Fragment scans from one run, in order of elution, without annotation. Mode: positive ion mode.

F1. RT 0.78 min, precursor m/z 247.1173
132.100:0.06;192.973:0.05;193.958:0.05;201.121:0.10;212.112:0.06;228.104:0.10;229.123:0.03;247.115:1.00

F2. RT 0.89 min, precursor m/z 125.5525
84.959:1.00;89.939:0.74;99.001:0.59;102.967:0.61;105.039:0.91;107.001:0.73;107.950:0.83;107.971:0.93;117.039:0.88

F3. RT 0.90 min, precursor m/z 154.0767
105.011:0.14;105.048:0.03;105.140:0.07;124.989:0.24;126.014:0.27;133.983:0.16;135.947:0.13;136.957:0.16;144.035:0.18;151.022:0.15;154.076:1.00

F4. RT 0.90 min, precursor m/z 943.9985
520.762:0.12;587.306:0.20;636.876:0.11;637.907:0.11;685.822:0.12;758.763:0.07;767.843:0.09;771.959:0.11;776.818:0.21;833.728:0.11;841.065:0.15;869.041:0.08;902.003:0.09;907.609:0.11;922.005:0.06;943.993:1.00

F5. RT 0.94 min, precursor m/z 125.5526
89.941:0.56;90.945:0.35;95.031:0.05;99.005:0.31;105.041:1.00;106.950:0.41;106.990:0.37;108.988:0.35

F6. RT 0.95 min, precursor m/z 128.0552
105.021:0.35;105.042:1.00;114.044:0.78;117.071:0.04

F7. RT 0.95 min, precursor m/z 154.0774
105.118:0.11;144.028:0.20;151.025:0.08;154.075:1.00

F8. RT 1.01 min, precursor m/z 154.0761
105.034:0.29;112.039:0.19;114.044:0.22;115.977:0.06;126.055:0.12;135.947:0.18;141.054:0.27;143.016:0.29;143.114:0.09;151.031:0.10;154.074:1.00

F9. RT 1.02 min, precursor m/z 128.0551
86.099:0.27;91.997:0.27;99.003:0.66;105.041:1.00

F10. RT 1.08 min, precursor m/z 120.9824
84.960:1.00;102.972:0.20;120.980:0.68

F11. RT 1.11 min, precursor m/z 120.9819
84.959:1.00;102.971:0.28;103.071:0.07;103.978:0.11;111.037:0.18;120.981:0.22

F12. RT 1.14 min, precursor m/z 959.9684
157.085:0.85;407.975:0.46;644.683:0.55;701.251:1.00;748.788:0.40;776.965:0.63;822.605:0.73;882.599:0.53;940.980:0.62;942.642:0.37;957.978:0.57

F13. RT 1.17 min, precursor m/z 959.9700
536.879:0.03;611.893:0.11;763.026:0.14;786.868:0.04;823.804:0.17;957.997:0.10;959.978:1.00

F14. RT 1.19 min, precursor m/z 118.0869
95.031:0.14;118.086:1.00

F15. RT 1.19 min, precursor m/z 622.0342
157.122:0.11;212.917:0.06;245.938:0.09;250.863:0.08;271.034:0.09;443.766:0.10;443.884:0.11;455.984:0.13;464.873:0.12;477.983:0.05;537.777:0.05;538.877:0.05;541.164:0.05;543.436:0.08;549.529:0.11;558.021:0.06;615.803:0.12;622.033:1.00

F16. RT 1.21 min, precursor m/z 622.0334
203.052:0.14;229.928:0.15;246.923:0.11;269.934:0.09;292.915:0.16;293.171:0.17;306.233:0.04;309.963:0.16;332.317:0.08;392.833:0.16;395.046:0.11;428.897:0.21;457.991:0.05;476.895:0.05;539.981:0.10;554.784:0.14;558.012:0.15;622.034:1.00

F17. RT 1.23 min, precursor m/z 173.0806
105.036:0.11;128.018:0.13;130.036:0.22;150.012:0.12;150.966:0.07;154.079:0.25;162.006:0.14;167.018:0.11;173.080:1.00

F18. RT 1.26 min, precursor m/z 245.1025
110.106:0.40;162.935:0.71;169.040:0.51;227.008:0.60;229.218:1.00

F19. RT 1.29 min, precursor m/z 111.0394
87.003:1.00;88.022:0.56;102.021:0.24

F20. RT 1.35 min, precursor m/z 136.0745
114.520:0.21;118.062:0.17;124.513:0.25;136.074:1.00

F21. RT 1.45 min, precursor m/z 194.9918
140.964:0.25;151.094:0.25;157.965:0.22;158.971:0.10;161.087:0.15;176.933:0.18;176.982:0.81;177.014:0.19;178.015:0.04;178.191:0.07;178.850:0.05;179.091:0.17;184.960:0.28;185.044:0.25;193.028:0.22;194.993:1.00

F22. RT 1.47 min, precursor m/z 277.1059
180.951:0.09;196.906:0.20;203.123:0.11;216.961:0.05;218.101:0.04;230.937:0.08;237.062:0.17;251.072:0.14;257.243:0.15;257.971:0.07;259.964:0.05;275.150:0.14;277.107:1.00

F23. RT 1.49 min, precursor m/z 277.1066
163.028:0.14;164.078:0.21;173.014:0.15;178.999:0.20;188.063:0.18;219.060:0.14;221.015:0.14;225.117:0.12;234.950:0.16;234.978:0.18;241.001:0.14;243.920:0.23;252.957:0.14;257.965:0.11;258.042:0.11;258.919:0.25;266.952:0.23;277.104:1.00

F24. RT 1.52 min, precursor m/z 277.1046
171.001:0.11;180.952:0.10;194.902:0.10;212.920:0.17;216.181:0.08;229.996:0.04;230.929:0.09;233.073:0.09;234.962:0.12;235.167:0.11;236.021:0.04;248.954:0.08;251.078:0.11;259.104:0.06;259.972:0.06;269.909:0.03;275.142:0.08;277.105:1.00

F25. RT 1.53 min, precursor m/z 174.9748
106.989:0.91;116.977:0.82;132.101:0.82;156.965:1.00;157.998:0.98

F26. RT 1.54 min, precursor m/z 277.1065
171.028:0.10;194.903:0.09;213.044:0.15;234.952:0.23;242.946:0.11;252.972:0.07;254.950:0.08;257.254:0.06;266.948:0.05;277.105:1.00

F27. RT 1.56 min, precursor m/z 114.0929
105.540:0.14;114.091:1.00

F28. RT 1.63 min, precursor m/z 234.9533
133.085:0.29;188.100:0.33;209.025:0.20;217.010:0.27;234.955:1.00

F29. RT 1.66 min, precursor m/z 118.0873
90.091:0.12;118.086:1.00

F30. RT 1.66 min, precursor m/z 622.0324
233.066:0.11;245.930:0.12;247.993:0.11;270.919:0.13;274.921:0.12;352.947:0.10;374.833:0.11;400.364:0.12;413.985:0.11;415.978:0.12;446.871:0.11;465.859:0.15;489.799:0.12;492.339:0.13;524.402:0.19;581.235:0.11;585.253:0.14;622.030:1.00

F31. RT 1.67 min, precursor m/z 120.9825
84.958:1.00;88.019:0.26;102.971:0.47;120.983:0.38

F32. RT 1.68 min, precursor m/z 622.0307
206.971:0.13;252.921:0.14;290.924:0.12;323.796:0.11;330.962:0.11;349.965:0.13;359.867:0.11;361.984:0.14;369.371:0.24;422.369:0.11;430.843:0.14;449.361:0.12;495.880:0.12;499.268:0.21;502.746:0.12;550.470:0.12;567.521:0.14;622.030:1.00

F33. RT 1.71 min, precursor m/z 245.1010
170.119:0.13;194.911:0.22;237.030:0.16;243.084:0.12;245.103:1.00

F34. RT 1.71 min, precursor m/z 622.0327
203.027:0.17;248.916:0.12;290.921:0.10;310.011:0.13;311.944:0.11;350.869:0.11;362.856:0.12;393.977:0.11;446.856:0.12;520.289:0.21;540.008:0.35;558.044:0.10;570.781:0.15;578.779:0.12;584.752:0.09;595.653:0.14;619.717:0.10;622.026:1.00

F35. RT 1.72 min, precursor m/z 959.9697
249.122:0.14;498.498:0.19;516.801:0.08;584.699:0.19;596.441:0.05;657.939:0.12;696.337:0.23;708.552:0.10;721.716:0.14;724.821:0.18;757.155:0.15;798.647:0.10;864.657:0.20;867.932:0.16;880.614:0.12;920.642:0.22;959.965:1.00

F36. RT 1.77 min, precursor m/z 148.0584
89.938:0.35;100.988:0.23;114.044:0.41;117.038:0.10;126.040:0.24;130.968:0.33;132.959:0.45;138.123:0.44;139.051:1.00

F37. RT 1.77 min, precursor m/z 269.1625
145.077:0.21;148.053:0.26;158.089:0.17;163.102:0.29;191.104:0.13;201.018:0.05;226.045:0.21;239.152:0.38;243.900:0.25;250.938:0.18;251.094:0.20;252.957:0.24;254.148:0.21;269.162:1.00

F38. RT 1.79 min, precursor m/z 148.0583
100.990:0.26;104.030:0.05;126.046:0.38;130.009:0.20;135.048:0.21;139.051:1.00;139.073:0.18;140.934:0.10;148.062:0.66

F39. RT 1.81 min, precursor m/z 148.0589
110.980:0.10;113.037:0.17;117.040:0.21;120.979:0.12;126.044:0.24;135.049:0.17;138.104:0.16;139.053:1.00;148.057:0.84

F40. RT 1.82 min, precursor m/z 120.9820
79.020:0.33;84.958:0.74;91.024:0.13;102.016:0.38;102.971:0.56;120.983:1.00

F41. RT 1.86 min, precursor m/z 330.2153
101.072:0.39;167.071:0.41;207.124:0.28;218.101:0.41;229.110:0.39;260.088:0.32;270.167:0.38;271.051:0.39;273.104:0.36;276.917:0.35;276.986:0.38;281.886:0.48;294.891:0.40;294.914:0.86;300.917:0.42;312.925:0.37;313.181:1.00;314.944:0.62

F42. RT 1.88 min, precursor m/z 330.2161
105.034:0.14;149.059:0.13;157.079:0.14;192.032:0.15;216.147:0.14;226.866:0.17;260.104:0.16;262.155:0.22;263.090:0.10;292.910:0.15;294.928:0.19;296.879:0.21;299.900:0.21;303.189:0.32;311.933:0.04;313.184:1.00;313.225:0.15;314.206:0.24

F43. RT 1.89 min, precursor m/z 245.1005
186.899:0.22;200.953:0.20;203.130:0.13;205.005:0.05;221.009:0.10;245.101:1.00

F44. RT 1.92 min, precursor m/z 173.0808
140.044:0.34;154.985:0.13;156.970:0.07;173.078:1.00

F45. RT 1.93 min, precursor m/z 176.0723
100.991:0.10;103.039:0.16;123.045:0.08;132.045:0.12;153.090:0.04;154.060:0.27;156.971:0.14;157.087:0.12;157.982:0.14;158.001:0.08;159.968:0.06;163.026:0.11;176.071:1.00

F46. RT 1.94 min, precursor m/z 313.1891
89.057:0.24;101.063:0.99;133.087:0.25;145.087:1.00;151.091:0.13;159.066:0.18;189.112:0.14;190.118:0.20;207.133:0.20;225.133:0.21;266.907:0.14;270.927:0.23;271.113:0.24;277.039:0.13;278.899:0.24;295.197:0.15;311.115:0.15;311.210:0.13

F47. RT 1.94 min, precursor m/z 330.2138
133.094:0.16;157.085:0.10;184.939:0.07;206.792:0.15;207.122:0.16;248.048:0.21;251.160:0.13;278.079:0.11;283.158:0.14;285.175:0.20;296.914:0.10;312.924:0.25;313.193:1.00;314.125:0.13;314.154:0.18;314.195:0.34;315.174:0.16

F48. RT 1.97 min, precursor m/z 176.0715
89.058:0.07;125.002:0.26;133.041:0.04;139.961:0.05;154.053:0.17;155.997:0.14;156.956:0.13;156.978:0.12;157.974:0.24;157.999:0.16;176.072:1.00

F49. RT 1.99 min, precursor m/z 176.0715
97.991:0.06;132.037:0.07;139.965:0.06;140.965:0.06;141.957:0.01;154.057:0.19;155.058:0.06;156.976:0.06;158.973:0.06;165.009:0.05;171.037:0.01;176.071:1.00

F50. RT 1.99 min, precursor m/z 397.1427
120.080:0.04;207.060:0.05;211.054:0.04;232.940:0.05;237.065:0.06;238.078:0.04;263.085:0.12;281.086:0.04;307.109:0.27;319.961:0.05;333.125:0.09;339.037:0.04;351.133:1.00;351.233:0.06;352.137:0.12;358.350:0.04;366.873:0.04;369.385:0.04

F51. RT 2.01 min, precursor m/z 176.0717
97.991:0.04;98.977:0.03;106.967:0.05;113.965:0.04;119.035:0.03;125.044:0.06;132.043:0.04;138.960:0.05;141.050:0.03;141.957:0.01;154.057:0.34;156.963:0.06;162.062:0.04;173.992:0.05;176.071:1.00

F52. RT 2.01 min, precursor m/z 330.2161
121.087:0.04;129.050:0.04;133.086:0.12;142.120:0.04;145.089:0.11;149.055:0.03;247.117:0.07;251.156:0.03;270.178:0.03;287.014:0.03;295.185:0.04;303.186:0.06;309.913:0.04;310.903:0.03;311.187:0.04;313.145:0.03;313.185:1.00;314.187:0.18

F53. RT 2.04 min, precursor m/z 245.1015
111.113:0.01;132.031:0.25;142.093:0.04;189.989:0.06;198.957:0.11;217.996:0.06;220.053:0.09;221.925:0.09;243.072:0.09;245.099:1.00

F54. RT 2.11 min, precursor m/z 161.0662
102.017:0.01;104.022:0.01;113.037:0.01;117.038:0.02;119.002:0.01;126.045:0.06;130.043:0.01;135.052:0.01;138.043:0.01;139.051:0.12;140.054:0.01;143.996:0.01;145.018:0.01;147.050:0.01;148.057:0.04;161.065:1.00

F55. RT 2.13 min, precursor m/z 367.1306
189.043:0.05;207.055:0.04;233.070:0.14;251.081:0.10;277.097:0.15;321.123:1.00;322.125:0.12;323.127:0.04;367.130:0.06

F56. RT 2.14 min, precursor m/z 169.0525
105.033:0.06;125.024:0.22;138.040:0.16;150.964:0.05;151.102:0.13;159.987:0.03;169.050:1.00

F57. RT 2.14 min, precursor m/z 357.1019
107.071:0.06;133.093:0.08;157.063:0.05;161.060:0.05;177.111:0.10;222.142:0.04;233.069:0.12;250.988:0.04;252.087:0.06;277.093:0.28;283.177:0.27;284.174:0.06;308.904:0.06;321.123:1.00;322.135:0.07;323.126:0.08;337.941:0.05;357.104:0.09

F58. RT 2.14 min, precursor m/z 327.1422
83.087:0.07;122.011:0.06;123.028:0.06;155.083:0.07;175.059:0.09;195.059:0.22;200.034:0.08;263.104:0.08;280.171:0.16;283.178:0.18;307.133:1.00;307.178:0.06;307.220:0.08;308.137:0.10;309.032:0.06;309.104:0.08;309.139:0.07;327.139:0.44

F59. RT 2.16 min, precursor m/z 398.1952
101.061:0.08;143.029:0.05;227.173:0.06;241.039:0.06;242.076:0.08;262.913:0.09;268.187:0.11;274.895:0.07;284.827:0.07;292.191:0.05;308.197:0.11;311.055:0.08;353.191:0.10;355.203:0.05;372.982:0.07;380.125:0.10;396.192:0.08;398.194:1.00

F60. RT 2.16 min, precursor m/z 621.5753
152.054:0.41;161.065:1.00;210.920:0.42;227.932:0.30;289.942:0.40;332.939:0.59;343.322:0.49;371.952:0.46;402.002:0.37;415.995:0.30;432.771:0.31;496.819:0.35;513.823:0.40;536.634:0.59;539.992:0.39;541.901:0.37;557.115:0.27;558.021:0.35

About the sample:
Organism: Homo sapiens
Mass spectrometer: maXis
Extract: ethanol-water 1:1
Clinical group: healthy
Method: C18 reverse phase, ESI positive, maXis
Material: facial skin swab
Dataset: Shiseido skin samples
Keywords: skin, beauty products
